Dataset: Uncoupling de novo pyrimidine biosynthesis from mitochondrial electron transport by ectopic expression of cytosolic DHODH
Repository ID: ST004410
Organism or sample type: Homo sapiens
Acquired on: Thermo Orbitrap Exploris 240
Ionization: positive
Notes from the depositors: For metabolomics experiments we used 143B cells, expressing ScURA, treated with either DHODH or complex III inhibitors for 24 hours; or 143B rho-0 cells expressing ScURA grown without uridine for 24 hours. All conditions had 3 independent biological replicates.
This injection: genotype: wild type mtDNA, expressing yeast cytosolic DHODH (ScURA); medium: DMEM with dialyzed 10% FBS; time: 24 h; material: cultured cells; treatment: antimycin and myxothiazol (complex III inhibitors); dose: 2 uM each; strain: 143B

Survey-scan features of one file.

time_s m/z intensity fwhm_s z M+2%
517 519.179 8.7e4 6 - -
518 284.197 3.5e5 26 1 -
518 472.001 1.4e5 6 - -
518 97.991 1.3e5 37 - -
518 190.993 1.1e5 4 - -
518 146.165 9.5e4 7 - -
518 261.121 8.8e4 8 - -
518 217.082 6.7e4 8 - -
519 156.077 2.4e5 11 - -
519 339.264 1.7e5 30 - -
519 156.991 9.7e4 12 - -
519 263.124 8.5e4 10 - -
519 123.040 8.4e4 35 - -
519 204.134 7.8e4 7 - -
519 232.140 7.8e4 9 - -
519 721.889 7.1e4 9 - -
520 262.907 1.9e5 4 - -
520 330.073 1.6e5 7 - -
520 834.217 7.1e4 14 - -
521 90.091 2.5e5 22 - -
521 142.948 2.4e5 8 - -
521 706.066 1.4e5 7 - -
521 240.925 1.4e5 4 - -
522 358.876 2.2e5 5 - -
522 253.008 1.2e5 6 - -
522 436.866 8.8e4 6 - -
523 460.825 2.7e5 7 - -
523 349.055 1.3e5 9 - -
523 218.943 1.1e5 5 - -
523 414.897 1.0e5 6 - -
523 654.771 1.0e5 5 - -
523 120.966 9.6e4 5 - -
523 578.776 9.3e4 8 - -
523 721.674 6.9e4 15 - -
524 186.076 1.1e6 9 1 -
524 138.055 2.6e5 10 - -
524 221.077 2.1e5 8 - -
524 514.838 1.5e5 27 - -
524 531.864 8.5e4 8 - -
524 248.088 7.7e4 10 - -
525 336.894 7.6e5 27 - -
525 658.742 1.6e5 22 - -
525 556.794 1.6e5 21 - -
525 849.950 1.3e5 8 - -
525 476.828 1.0e5 23 - -
526 188.958 1.6e5 17 - -
526 653.787 1.6e5 18 - -
526 720.223 1.3e5 14 - -
526 849.866 1.2e5 8 2 -
526 573.821 1.2e5 22 - -
526 850.117 1.2e5 10 - -
526 636.760 9.7e4 16 - -
527 433.887 6.5e5 26 - -
527 618.450 3.8e5 38 - -
527 712.008 2.3e5 22 - -
527 766.469 1.8e5 15 - -
527 190.957 1.4e5 17 - -
527 630.196 9.9e4 8 - -
527 850.201 8.2e4 22 - -
527 712.366 7.9e4 23 - -
528 335.074 7.5e5 12 - -
528 492.008 1.0e5 9 - -
528 400.901 9.7e4 17 - -
528 774.314 8.0e4 13 - -
528 774.083 7.2e4 9 - -
529 618.199 1.0e6 39 - -
529 830.759 3.6e5 7 - -
529 766.777 3.2e5 11 - -
529 766.855 3.0e5 18 - -
529 767.009 2.3e5 13 - -
529 711.793 1.6e5 6 - -
529 774.160 9.7e4 8 - -
529 830.926 9.5e4 15 - -
529 605.896 9.4e4 15 - -
529 549.623 6.9e4 10 - -
530 116.011 4.3e5 13 - -
530 830.508 2.7e5 16 3 -
530 711.865 2.0e5 8 - -
530 830.341 2.0e5 15 2 -
530 767.163 1.6e5 6 - -
530 373.912 9.6e4 30 - -
530 338.077 7.3e4 9 - -
531 712.080 2.6e5 19 - -
531 294.938 2.5e5 14 - -
531 766.932 2.4e5 14 - -
531 507.919 1.9e5 14 - -
531 409.942 1.7e5 14 - -
531 720.080 1.3e5 10 - -
531 332.885 1.2e5 23 - -
531 588.869 1.2e5 14 - -
531 774.469 8.0e4 10 - -
531 719.078 7.4e4 8 - -
532 196.961 8.4e5 14 - -
532 618.325 5.6e5 35 - -
532 414.884 4.5e5 27 1 13
532 766.700 3.4e5 15 - -
532 392.915 3.3e5 13 - -
532 830.592 3.0e5 16 - -
532 766.623 2.9e5 13 - -
532 712.152 2.4e5 14 - -
532 193.998 2.1e5 24 - -
532 711.937 2.1e5 13 - -
532 490.892 1.9e5 13 - -
532 311.965 1.7e5 13 - -
532 357.934 1.6e5 17 - -
532 712.295 1.6e5 10 - -
532 213.988 1.3e5 10 - -
532 767.086 1.1e5 12 - -
532 719.937 9.1e4 17 - -
532 203.007 9.0e4 20 - -
532 140.011 8.3e4 12 - -
532 336.077 7.0e4 12 - -
533 430.862 3.4e5 31 - -
533 830.425 2.9e5 12 - -
533 830.676 2.7e5 10 - -
533 275.935 9.0e4 24 - -
533 774.237 8.2e4 12 - -
533 236.957 6.8e4 31 - -
534 618.575 1.8e5 15 - -
534 293.907 1.3e5 19 - -
534 849.782 8.1e4 12 - -
534 831.009 7.3e4 12 - -
534 147.931 7.0e4 18 - -
535 205.082 3.8e5 11 - -
535 712.223 2.1e5 14 - -
535 139.988 1.4e5 13 - -
535 720.366 8.0e4 18 - -
535 391.884 6.8e4 25 - -
536 766.546 2.2e5 15 - -
536 413.897 7.7e4 26 - -
537 376.972 8.9e5 14 1 42
537 276.156 1.1e5 11 - -
538 474.949 6.4e5 15 1 43
538 109.029 2.7e5 9 - -
538 316.904 1.8e5 25 - -
538 353.921 1.1e5 29 - -
538 830.257 9.4e4 17 - -
538 777.728 7.0e4 14 - -
539 278.995 6.8e5 13 1 44
539 320.021 2.3e5 12 - -
539 694.848 1.2e5 9 - -
540 617.698 4.0e5 38 - -
540 777.110 3.6e5 19 - -
540 258.663 1.7e5 15 2 -
540 823.596 1.5e5 34 - -
540 160.043 1.2e5 13 - -
540 207.005 1.0e5 9 - -
540 322.017 9.9e4 13 - -
540 414.897 9.3e4 14 - -
540 448.835 7.3e4 29 - -
541 447.068 8.1e4 10 - -
541 500.023 7.3e4 11 - -
541 209.059 1.6e5 15 - -
541 352.935 6.7e4 15 - -
542 777.187 3.6e5 12 - -
542 522.203 1.6e5 14 1 -
542 398.954 1.6e5 11 - -
542 245.057 9.4e4 12 - -
542 333.931 7.2e4 27 - -
542 400.949 7.1e4 11 - -
543 706.370 5.9e5 42 - -
543 485.011 6.7e4 12 - -
544 191.066 9.1e5 10 1 -
544 460.825 2.7e5 13 - -
544 528.839 1.3e5 30 - -
544 452.844 7.8e4 11 - -
545 427.095 6.9e5 13 1 10
545 483.015 1.5e5 11 - -
545 213.048 1.0e5 8 - -
545 618.701 9.7e4 37 - -
545 338.886 9.4e4 19 - -
545 824.264 8.5e4 18 - -
545 580.992 8.1e4 13 - -
545 436.867 7.8e4 12 - -
546 243.027 6.8e5 13 1 -
546 283.019 5.1e5 13 1 -
546 273.037 5.0e5 12 1 -
546 198.953 4.3e5 14 - -
546 261.037 3.7e5 10 - -
546 219.005 3.2e5 9 - -
546 823.429 1.6e5 24 - -
546 706.799 1.3e5 24 - -
546 262.907 8.6e4 14 - -
546 823.262 8.2e4 18 - -
547 706.083 7.5e5 42 - -
547 313.030 3.3e5 8 - -
547 706.513 3.2e5 38 - -
547 142.948 1.9e5 15 - -
547 358.876 1.8e5 14 - -
547 237.016 1.7e5 9 - -
547 240.925 1.4e5 12 - -
547 225.016 8.4e4 12 - -
547 220.935 7.8e4 12 - -
547 104.110 6.6e4 8 - -
548 201.984 1.2e5 11 - -
548 338.902 7.9e4 11 - -
548 306.095 7.4e4 10 - -
549 705.940 6.3e5 39 - -
550 589.045 4.8e5 8 1 -
550 823.763 2.0e5 28 - -
